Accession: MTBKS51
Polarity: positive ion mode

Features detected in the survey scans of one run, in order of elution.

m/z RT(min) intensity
554.459 15.37 6.7e1
101.510 15.37 6.6e1
497.492 15.37 6.1e1
592.277 15.37 6.0e1
456.457 15.37 6.0e1
453.788 15.37 5.8e1
394.348 15.37 5.1e1
515.425 15.37 5.0e1
103.960 15.37 4.5e1
480.458 15.38 1.3e2
452.411 15.38 1.1e2
606.597 15.38 9.1e1
571.472 15.38 6.5e1
487.383 15.38 6.4e1
541.449 15.38 5.0e1
466.430 15.39 1.2e2
422.370 15.39 8.1e1
517.450 15.39 6.3e1
436.390 15.39 6.0e1
380.333 15.39 5.8e1
302.901 15.39 4.3e1
442.442 15.39 4.2e1
575.413 15.39 3.8e1
584.499 15.40 9.1e1
512.422 15.40 7.5e1
547.502 15.40 5.7e1
357.266 15.40 5.6e1
396.341 15.41 8.2e1
512.415 15.41 7.5e1
616.581 15.41 6.2e1
477.422 15.41 6.2e1
638.649 15.41 5.1e1
425.374 15.41 4.7e1
149.952 15.41 4.3e1
468.456 15.42 1.1e2
592.586 15.42 9.3e1
454.380 15.42 8.9e1
618.604 15.42 7.1e1
598.505 15.42 6.6e1
451.400 15.42 5.3e1
454.452 15.42 4.6e1
659.519 15.42 4.6e1
505.459 15.42 7.2e1
573.475 15.42 6.8e1
646.628 15.42 6.0e1
630.606 15.42 6.0e1
447.364 15.42 5.7e1
676.679 15.42 4.1e1
637.650 15.42 4.1e1
415.311 15.42 3.9e1
101.012 15.43 5.8e1
585.501 15.43 5.8e1
473.367 15.43 5.3e1
553.551 15.43 5.1e1
545.487 15.43 4.6e1
397.349 15.43 4.4e1
643.303 15.43 3.8e1
550.543 15.44 1.3e2
100.014 15.44 8.9e1
530.468 15.44 8.8e1
493.453 15.44 7.4e1
527.442 15.44 6.7e1
499.409 15.44 5.9e1
435.369 15.44 4.8e1
448.387 15.44 4.6e1
474.395 15.44 3.9e1
415.302 15.44 3.9e1
580.581 15.45 1.1e2
571.467 15.45 8.6e1
568.572 15.45 7.2e1
662.655 15.45 5.6e1
515.423 15.45 5.6e1
586.546 15.45 5.2e1
149.026 15.45 5.1e1
357.262 15.45 5.0e1
659.312 15.45 4.9e1
140.964 15.45 4.6e1
651.656 15.45 3.9e1
141.988 15.46 1.0e2
158.967 15.46 7.8e1
497.491 15.46 7.4e1
481.458 15.46 7.1e1
616.591 15.46 6.8e1
145.962 15.46 6.5e1
487.374 15.46 6.5e1
286.903 15.46 5.0e1
463.406 15.46 5.0e1
634.634 15.47 8.3e1
484.493 15.47 8.3e1
408.362 15.47 7.0e1
437.376 15.47 6.3e1
494.809 15.47 6.3e1
421.352 15.47 6.1e1
485.396 15.47 6.1e1
341.925 15.47 6.1e1
579.560 15.47 5.4e1
674.665 15.47 4.7e1
690.684 15.47 4.2e1
302.905 15.47 4.1e1
484.487 15.48 9.1e1
523.512 15.48 7.3e1
554.574 15.48 6.9e1
300.902 15.48 5.5e1
633.621 15.48 4.5e1
532.489 15.48 1.2e2
465.420 15.48 6.4e1
553.563 15.48 4.9e1
149.957 15.48 3.8e1
423.353 15.49 7.9e1
445.328 15.49 7.3e1
479.428 15.49 6.9e1
624.643 15.49 6.4e1
616.484 15.49 5.2e1
444.359 15.49 3.9e1
619.460 15.49 3.8e1
334.313 15.50 1.1e2
537.527 15.50 9.6e1
422.371 15.50 7.9e1
513.431 15.50 5.7e1
623.635 15.50 5.3e1
672.650 15.50 4.9e1
638.667 15.50 4.8e1
532.494 15.51 1.2e2
565.549 15.51 6.8e1
579.573 15.51 6.6e1
527.433 15.51 6.2e1
539.542 15.51 6.2e1
411.357 15.51 5.8e1
644.628 15.51 5.5e1
664.683 15.51 4.7e1
595.610 15.51 4.3e1
587.550 15.51 4.0e1
499.511 15.51 3.9e1
663.662 15.51 3.8e1
546.506 15.52 1.1e2
466.425 15.52 1.1e2
590.565 15.52 9.0e1
401.291 15.52 8.2e1
563.536 15.52 8.1e1
610.635 15.52 8.0e1
540.448 15.52 7.4e1
577.552 15.52 6.9e1
366.327 15.52 6.5e1
525.530 15.52 6.3e1
447.368 15.52 5.9e1
284.912 15.52 5.8e1
674.659 15.52 5.7e1
459.353 15.52 5.5e1
433.353 15.52 5.0e1
747.578 15.52 4.8e1
349.294 15.52 4.1e1
649.655 15.52 4.0e1
556.464 15.53 1.1e2
658.525 15.53 1.0e2
588.553 15.53 1.0e2
479.435 15.53 7.6e1
366.320 15.53 7.2e1
533.480 15.53 6.0e1
616.583 15.53 6.0e1
380.332 15.53 5.8e1
499.399 15.53 5.5e1
605.579 15.53 5.1e1
453.795 15.53 4.5e1
156.992 15.53 4.2e1
542.569 15.53 3.9e1
424.373 15.53 9.7e1
634.627 15.53 8.9e1
596.610 15.53 7.7e1
158.969 15.53 6.5e1
473.378 15.53 6.1e1
462.404 15.53 6.1e1
616.600 15.53 5.6e1
567.568 15.53 5.4e1
603.572 15.53 5.2e1
660.510 15.53 4.4e1
555.460 15.53 3.9e1
396.336 15.54 8.7e1
559.500 15.54 6.2e1
469.452 15.54 5.6e1
558.501 15.55 9.9e1
512.424 15.55 9.5e1
451.390 15.55 6.4e1
543.452 15.55 6.1e1
664.669 15.55 4.9e1
159.972 15.55 4.3e1
611.642 15.55 3.9e1
509.493 15.56 9.3e1
600.554 15.56 7.7e1
646.634 15.56 7.4e1
165.994 15.56 6.4e1
575.543 15.56 6.4e1
593.582 15.56 6.1e1
674.669 15.56 5.4e1
313.910 15.56 4.9e1
377.318 15.56 4.5e1
407.334 15.56 3.8e1
445.339 15.57 8.7e1
598.521 15.57 7.6e1
491.433 15.57 6.0e1
380.328 15.57 5.5e1
391.291 15.57 5.1e1
642.599 15.57 5.1e1
502.439 15.57 5.0e1
630.487 15.57 4.2e1
583.598 15.57 4.0e1
468.447 15.58 1.2e2
556.457 15.58 9.7e1
478.440 15.58 8.7e1
495.475 15.58 8.0e1
409.362 15.58 5.1e1
499.508 15.58 4.7e1
620.619 15.59 1.0e2
584.503 15.59 1.0e2
602.569 15.59 8.7e1
544.488 15.59 8.6e1
558.511 15.59 8.5e1
481.448 15.59 6.6e1
531.468 15.59 6.2e1
609.621 15.59 5.7e1
685.289 15.59 5.4e1
449.378 15.59 5.1e1
457.354 15.59 4.6e1
287.897 15.59 4.0e1
466.423 15.59 1.2e2
410.358 15.59 1.1e2
485.384 15.59 1.0e2
498.404 15.59 1.0e2
525.520 15.59 8.8e1
636.641 15.59 8.3e1
551.541 15.59 8.2e1
484.495 15.59 8.0e1
487.386 15.59 7.9e1
411.362 15.59 5.9e1
547.513 15.59 5.6e1
638.661 15.59 5.6e1
515.420 15.59 5.6e1
678.690 15.59 4.8e1
471.368 15.59 4.7e1
645.609 15.59 4.0e1
492.462 15.60 1.0e2
497.495 15.60 7.2e1
527.441 15.60 6.2e1
461.390 15.60 4.6e1
434.361 15.60 4.1e1
366.322 15.61 8.7e1
648.641 15.61 7.6e1
401.296 15.61 7.0e1
676.668 15.61 5.5e1
518.473 15.62 1.1e2
529.437 15.62 9.6e1
537.519 15.62 9.5e1
521.481 15.62 9.3e1
582.596 15.62 7.2e1
567.568 15.62 7.1e1
513.417 15.62 6.6e1
660.643 15.62 6.5e1
554.457 15.62 6.2e1
503.435 15.62 5.8e1
662.647 15.62 5.6e1
456.463 15.62 4.6e1
146.985 15.63 6.3e1
579.564 15.63 6.2e1
686.652 15.63 5.7e1
158.966 15.63 5.4e1
660.511 15.63 4.7e1
730.583 15.63 4.3e1
747.561 15.63 4.1e1
453.416 15.64 7.1e1
610.629 15.64 7.0e1
514.434 15.64 5.9e1
447.363 15.64 5.7e1
635.634 15.64 5.4e1
300.902 15.64 5.0e1
649.653 15.64 4.8e1
349.282 15.64 3.9e1
658.525 15.64 1.2e2
580.585 15.64 1.1e2
516.452 15.64 7.3e1
589.545 15.64 6.2e1
623.627 15.64 5.7e1
142.993 15.64 5.7e1
419.341 15.64 4.5e1
716.561 15.64 4.4e1
606.601 15.65 1.3e2
512.518 15.65 1.2e2
620.609 15.65 1.1e2
504.455 15.65 8.8e1
632.617 15.65 8.5e1
565.552 15.65 7.8e1
357.264 15.65 6.9e1
503.428 15.65 5.9e1
435.372 15.65 5.8e1
557.463 15.65 5.5e1
541.455 15.65 4.4e1
686.538 15.65 3.9e1
586.507 15.66 1.2e2
544.491 15.66 9.0e1
401.287 15.66 8.7e1
470.474 15.66 8.5e1
499.399 15.66 7.4e1
660.654 15.66 7.0e1
543.454 15.66 6.6e1
473.370 15.66 6.2e1
605.582 15.66 6.0e1
599.515 15.66 4.5e1
653.281 15.66 3.8e1
438.383 15.67 1.0e2
521.491 15.67 9.2e1
501.414 15.67 6.7e1
377.321 15.67 4.3e1
170.990 15.67 3.7e1
600.518 15.68 1.3e2
563.537 15.68 9.4e1
384.353 15.68 6.7e1
587.526 15.68 6.3e1
488.412 15.68 5.7e1
154.988 15.68 5.2e1
482.472 15.69 1.2e2
624.643 15.69 6.8e1
549.522 15.70 8.4e1
463.396 15.70 6.3e1
603.567 15.70 5.6e1
486.393 15.70 5.5e1
425.382 15.70 4.9e1
354.298 15.70 4.1e1
460.382 15.70 3.9e1
498.409 15.70 1.1e2
553.552 15.70 9.0e1
544.484 15.70 8.6e1
487.383 15.70 8.4e1
539.540 15.70 7.0e1
621.610 15.70 6.1e1
513.530 15.70 4.5e1
542.569 15.70 4.3e1
533.370 15.70 4.2e1
663.668 15.70 4.0e1
453.794 15.70 3.8e1
507.473 15.71 8.2e1
441.366 15.71 7.0e1
575.535 15.71 6.8e1
457.349 15.71 5.4e1
660.512 15.71 5.2e1
647.628 15.71 5.1e1
407.339 15.71 4.4e1
707.497 15.71 3.9e1
526.540 15.72 1.2e2
529.438 15.72 8.7e1
146.986 15.72 6.2e1
581.593 15.72 5.8e1
672.646 15.72 5.7e1
489.426 15.72 5.5e1
474.393 15.72 4.7e1
500.521 15.72 4.2e1
499.514 15.72 4.2e1
486.507 15.72 3.8e1
485.503 15.72 3.8e1
651.656 15.72 3.7e1
512.419 15.73 1.1e2
495.466 15.73 8.7e1
511.506 15.73 8.0e1
241.888 15.73 6.1e1
425.377 15.73 5.6e1
674.662 15.73 5.5e1
703.269 15.73 4.6e1
592.583 15.74 1.3e2
401.293 15.74 1.2e2
476.420 15.74 6.8e1
555.454 15.74 4.9e1
438.393 15.75 1.0e2
646.633 15.75 7.3e1
682.625 15.75 4.2e1
584.507 15.75 1.1e2
558.498 15.75 9.9e1
338.342 15.75 9.8e1
530.465 15.75 9.1e1
521.479 15.75 8.5e1
465.413 15.75 8.5e1
484.492 15.75 8.2e1
527.439 15.75 6.8e1
463.403 15.75 5.9e1
545.482 15.75 5.7e1
633.604 15.75 5.3e1
284.912 15.75 5.2e1
163.993 15.75 4.3e1
658.514 15.76 1.2e2
593.579 15.76 6.9e1
477.420 15.76 6.9e1
644.614 15.76 6.7e1
435.374 15.76 5.8e1
635.633 15.76 5.3e1
586.453 15.76 5.1e1
658.639 15.76 5.0e1
595.612 15.76 5.0e1
556.460 15.77 1.2e2
466.423 15.77 1.1e2
618.601 15.77 1.0e2
523.503 15.77 1.0e2
533.478 15.77 7.1e1
487.375 15.77 7.0e1
408.369 15.77 6.4e1
